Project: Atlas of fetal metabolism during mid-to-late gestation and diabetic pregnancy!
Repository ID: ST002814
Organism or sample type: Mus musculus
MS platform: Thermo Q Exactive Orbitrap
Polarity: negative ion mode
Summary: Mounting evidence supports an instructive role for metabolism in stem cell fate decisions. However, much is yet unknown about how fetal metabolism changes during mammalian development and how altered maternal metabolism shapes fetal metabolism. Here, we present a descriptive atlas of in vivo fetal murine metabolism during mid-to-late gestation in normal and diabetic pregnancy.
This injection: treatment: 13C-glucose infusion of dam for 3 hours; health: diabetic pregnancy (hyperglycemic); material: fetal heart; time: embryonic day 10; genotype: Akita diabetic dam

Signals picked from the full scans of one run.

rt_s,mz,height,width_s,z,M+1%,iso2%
726,203.089,1.6e5,30,1,11,16
726,219.066,1.3e5,27,-,-,-
726,183.031,1.1e5,20,-,-,-
726,229.081,9.8e4,23,-,-,-
726,285.039,6.5e4,30,-,-,-
726,331.184,6.3e4,20,1,25,-
726,241.086,5.6e4,27,-,-,-
726,243.082,5.4e4,30,-,-,-
726,269.074,5.4e4,20,-,-,-
726,251.063,5.2e4,23,-,-,-
726,117.928,5.2e4,64,-,-,-
726,182.996,4.8e4,121,-,-,-
726,291.056,4.4e4,23,-,-,-
726,265.046,4.0e4,30,-,-,-
726,223.088,3.6e4,34,-,-,-
726,345.060,3.6e4,27,-,-,-
726,347.162,3.2e4,20,-,-,-
726,115.920,2.8e4,23,-,-,-
726,427.009,2.6e4,23,-,-,-
726,243.075,2.5e4,20,-,-,-
726,334.143,2.5e4,23,-,-,-
726,269.061,2.4e4,30,-,-,-
726,411.151,2.4e4,20,-,-,-
726,353.179,2.2e4,13,-,-,-
726,146.095,2.2e4,20,-,-,-
726,241.011,2.1e4,41,-,-,-
726,427.129,1.9e4,10,-,-,-
726,245.024,1.9e4,17,-,-,-
726,447.009,1.9e4,23,-,-,-
726,351.183,1.8e4,17,-,-,-
726,267.037,1.8e4,27,-,-,-
726,252.082,1.8e4,23,-,-,-
726,340.185,1.8e4,17,-,-,-
726,327.050,1.7e4,20,-,-,-
726,467.003,1.6e4,27,-,-,-
726,301.066,1.6e4,23,-,-,-
726,367.042,1.5e4,17,-,-,-
726,423.038,1.5e4,23,-,-,-
726,453.126,1.5e4,20,-,-,-
726,321.060,1.4e4,17,-,-,-
726,389.024,1.4e4,20,-,-,-
726,419.151,1.4e4,13,-,-,-
726,445.007,1.4e4,23,-,-,-
726,245.055,1.4e4,20,-,-,-
726,88.003,1.3e4,265,-,-,-
726,433.132,1.3e4,13,-,-,-
726,327.032,1.3e4,27,-,-,-
726,261.114,1.3e4,20,-,-,-
726,199.070,1.2e4,13,-,-,-
729,184.990,3.6e4,41,-,-,-
729,114.933,2.4e4,71,-,-,-
729,349.032,1.8e4,27,-,-,-
729,524.987,1.2e4,17,-,-,-
732,101.060,3.3e5,64,-,-,-
732,182.939,1.1e5,45,-,-,-
732,195.906,6.5e4,57,-,-,-
732,281.023,2.5e4,30,-,-,-
732,192.911,2.4e4,64,-,-,-
732,440.873,1.4e4,114,-,-,-
732,139.975,1.4e4,27,-,-,-
735,182.936,1.2e5,34,-,-,-
735,260.911,2.7e4,110,-,-,-
735,204.005,1.8e4,20,-,-,-
735,118.926,1.4e4,57,-,-,-
739,182.991,1.2e5,80,-,-,-
739,210.004,9.8e4,20,-,-,-
739,183.028,8.8e4,14,-,-,-
739,164.983,6.9e4,82,-,-,-
739,160.969,3.4e4,135,-,-,-
739,166.014,3.3e4,17,-,-,-
739,199.954,2.9e4,135,-,-,-
739,277.932,2.5e4,142,-,-,-
739,175.024,2.2e4,20,-,-,-
739,122.024,1.4e4,138,-,-,-
742,258.922,1.3e5,164,-,-,-
742,138.987,5.9e4,135,-,-,-
742,210.992,3.0e4,20,-,-,-
742,380.906,2.7e4,110,-,-,-
742,131.993,2.7e4,20,-,-,-
742,184.928,1.7e4,65,-,-,-
746,183.030,1.0e5,40,-,-,-
746,341.192,4.1e4,17,-,-,-
746,342.045,3.1e4,20,-,-,-
746,185.009,2.4e4,17,-,-,-
746,200.951,1.5e4,128,-,-,-
749,112.003,3.3e5,20,1,4,-
749,320.063,2.5e5,20,1,13,-
749,183.988,2.3e5,20,-,-,-
749,198.988,9.6e4,20,-,-,-
749,302.052,5.2e4,20,-,-,-
749,234.005,3.7e4,20,-,-,-
749,225.999,2.5e4,27,-,-,-
749,355.056,2.2e4,30,-,-,-
749,159.527,1.7e4,13,-,-,-
752,94.992,1.2e5,44,-,-,-
752,293.064,7.3e4,30,-,-,-
752,373.067,4.3e4,27,-,-,-
752,173.164,3.0e4,17,-,-,-
752,315.045,2.6e4,30,-,-,-
752,173.081,1.6e4,249,-,-,-
752,293.052,1.2e4,20,-,-,-
755,131.082,2.5e5,27,1,5,-
755,369.198,1.1e5,20,1,17,-
755,347.217,9.3e4,20,1,13,-
755,235.079,8.5e4,26,-,-,-
755,229.062,8.0e4,27,-,-,-
755,271.082,7.9e4,27,-,-,-
755,213.084,6.8e4,30,-,-,-
755,174.101,5.3e4,23,-,-,-
755,384.193,5.1e4,27,-,-,-
755,257.087,5.1e4,27,-,-,-
755,178.059,5.0e4,27,-,-,-
755,279.069,4.8e4,30,-,-,-
755,253.077,4.2e4,30,-,-,-
755,252.015,3.7e4,20,-,-,-
755,211.060,3.5e4,30,-,-,-
755,301.051,3.5e4,30,-,-,-
755,295.034,3.3e4,30,-,-,-
755,302.929,3.0e4,89,-,-,-
755,451.044,2.7e4,27,-,-,-
755,156.077,2.6e4,23,-,-,-
755,391.181,2.4e4,20,-,-,-
755,362.149,2.2e4,27,-,-,-
755,377.038,2.0e4,30,-,-,-
755,233.031,1.8e4,27,-,-,-
755,369.186,1.6e4,14,-,-,-
755,319.049,1.6e4,26,-,-,-
755,251.094,1.6e4,23,-,-,-
755,521.328,1.6e4,14,-,-,-
755,335.027,1.5e4,30,-,-,-
755,445.194,1.3e4,17,-,-,-
755,295.043,1.3e4,26,-,-,-
759,182.899,1.1e5,30,-,-,-
759,173.044,3.4e4,24,-,-,-
759,173.096,2.5e4,17,-,-,-
759,455.016,2.3e4,30,-,-,-
759,173.166,2.2e4,23,-,-,-
759,379.910,1.6e4,110,-,-,-
759,395.048,1.5e4,20,-,-,-
759,173.128,1.4e4,27,-,-,-
759,143.915,1.2e4,89,-,-,-
762,198.954,2.4e5,142,-,-,-
762,104.999,2.2e4,135,-,-,-
766,242.962,4.3e4,93,-,-,-
766,241.965,2.5e4,68,-,-,-
766,239.020,1.7e4,23,-,-,-
766,301.932,1.6e4,89,-,-,-
766,263.948,1.3e4,68,-,-,-
766,402.888,1.2e4,100,-,-,-
769,197.958,6.3e4,142,-,-,-
769,163.987,3.5e4,93,-,-,-
772,182.930,5.2e4,44,-,-,-
772,182.980,3.2e4,41,-,-,-
776,187.120,2.9e5,24,1,7,-
776,209.102,3.9e4,28,-,-,-
776,257.925,3.7e4,153,-,-,-
776,260.918,1.5e4,136,-,-,-
776,188.994,1.4e4,27,-,-,-
776,221.936,1.4e4,160,-,-,-
776,324.910,1.4e4,94,-,-,-
779,220.936,1.2e5,171,-,-,-
779,275.936,3.5e4,139,-,-,-
779,264.944,2.2e4,89,-,-,-
779,300.903,2.1e4,192,-,-,-
779,137.990,1.6e4,142,-,-,-
782,298.914,1.1e5,195,1,19,-
782,183.027,7.7e4,21,-,-,-
782,260.930,3.1e4,139,-,-,-
782,225.004,2.7e4,18,-,-,-
782,225.999,2.1e4,28,-,-,-
782,278.928,1.9e4,149,-,-,-
782,216.965,1.3e4,157,-,-,-
782,182.009,1.3e4,14,-,-,-
786,276.932,1.1e5,164,-,-,-
786,336.899,5.0e4,189,1,35,-
790,196.976,1.6e5,18,-,-,-
790,171.970,1.6e4,14,-,-,-
790,335.903,1.5e4,157,-,-,-
793,183.029,1.2e5,25,-,-,-
793,182.988,8.8e4,22,-,-,-
793,185.028,3.8e4,92,-,-,-
793,112.936,3.1e4,22,-,-,-
793,259.921,2.8e4,142,-,-,-
793,317.874,1.8e4,21,-,-,-
793,208.976,1.4e4,14,-,-,-
797,316.912,2.3e4,105,-,-,-
797,209.009,2.0e4,18,-,-,-
797,319.900,1.6e4,85,-,-,-
797,400.862,1.4e4,74,-,-,-
800,338.896,1.7e4,98,-,-,-
800,256.945,1.6e4,133,-,-,-
800,198.967,1.3e4,164,-,-,-
804,182.939,8.0e4,15,-,-,-
804,320.896,5.1e4,164,-,-,-
804,184.936,2.4e4,36,-,-,-
804,358.881,2.4e4,113,-,-,-
808,297.918,3.4e4,146,-,-,-
808,238.889,1.8e4,50,-,-,-
811,183.031,9.4e4,26,-,-,-
811,185.029,3.2e4,18,-,-,-
